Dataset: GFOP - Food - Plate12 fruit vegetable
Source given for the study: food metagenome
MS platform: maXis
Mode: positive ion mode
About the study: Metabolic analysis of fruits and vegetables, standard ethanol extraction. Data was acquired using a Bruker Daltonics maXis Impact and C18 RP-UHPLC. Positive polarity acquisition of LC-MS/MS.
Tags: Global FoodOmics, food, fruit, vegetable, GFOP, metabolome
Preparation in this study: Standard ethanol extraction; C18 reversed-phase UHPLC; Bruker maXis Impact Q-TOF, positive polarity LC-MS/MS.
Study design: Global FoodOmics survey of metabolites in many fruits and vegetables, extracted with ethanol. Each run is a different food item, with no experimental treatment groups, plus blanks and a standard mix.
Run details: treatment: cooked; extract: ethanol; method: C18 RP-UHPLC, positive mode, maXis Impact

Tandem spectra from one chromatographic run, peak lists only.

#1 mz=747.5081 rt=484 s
573.498 (100), 149.000 (54), 747.505 (47), 574.501 (40), 621.496 (33), 184.078 (32), 133.088 (18), 89.062 (14), 599.515 (12), 622.505 (11), 177.116 (9), 465.256 (8), 335.265 (8), 601.516 (8), 600.509 (8), 575.500 (7), 313.281 (6), 623.511 (6), 261.226 (5), 239.241 (4), 744.477 (4), 547.342 (4), 135.120 (4)

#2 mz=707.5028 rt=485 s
707.504 (100), 704.490 (6), 291.238 (3), 205.112 (3), 705.497 (2), 133.086 (2)

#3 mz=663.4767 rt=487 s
663.477 (100), 622.044 (8), 536.515 (3), 661.467 (3), 291.241 (2), 519.417 (2), 133.092 (2), 247.210 (2)

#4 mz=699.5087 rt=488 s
573.498 (100), 574.500 (42), 313.280 (12), 261.227 (10), 183.044 (9), 575.507 (7), 239.240 (7), 335.262 (6), 135.119 (5), 109.104 (4)

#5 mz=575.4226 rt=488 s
575.424 (100), 573.497 (12), 121.102 (2), 239.239 (2), 135.119 (2), 109.104 (1), 95.090 (1), 93.072 (1), 107.088 (1), 261.227 (1), 147.120 (1), 175.152 (1), 131.087 (1), 81.071 (1), 573.404 (1)

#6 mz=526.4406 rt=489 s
133.089 (100), 327.208 (64), 177.114 (31), 89.061 (29), 283.180 (10), 328.210 (7), 239.154 (7), 134.090 (6), 178.125 (5), 365.112 (5)

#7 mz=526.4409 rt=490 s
133.088 (100), 327.208 (71), 89.062 (45), 177.114 (22), 365.113 (15), 328.205 (13), 239.150 (12)

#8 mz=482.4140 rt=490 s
133.089 (100), 283.181 (73), 480.522 (70), 89.062 (66), 177.116 (40), 239.152 (15), 479.282 (12), 284.181 (11)

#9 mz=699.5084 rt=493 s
573.499 (100), 574.501 (41), 313.280 (11), 261.225 (9), 183.046 (8), 239.240 (7), 575.506 (7), 335.265 (6)

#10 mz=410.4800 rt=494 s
410.479 (100), 285.250 (6), 186.228 (3)

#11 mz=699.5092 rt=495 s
573.499 (100), 574.502 (43), 183.046 (12), 313.280 (11), 261.226 (8), 575.505 (7), 335.263 (6), 239.240 (6), 135.119 (6), 109.103 (6), 121.104 (5), 317.252 (4)

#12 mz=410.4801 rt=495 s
410.480 (100), 363.270 (4), 186.224 (3), 285.256 (3)
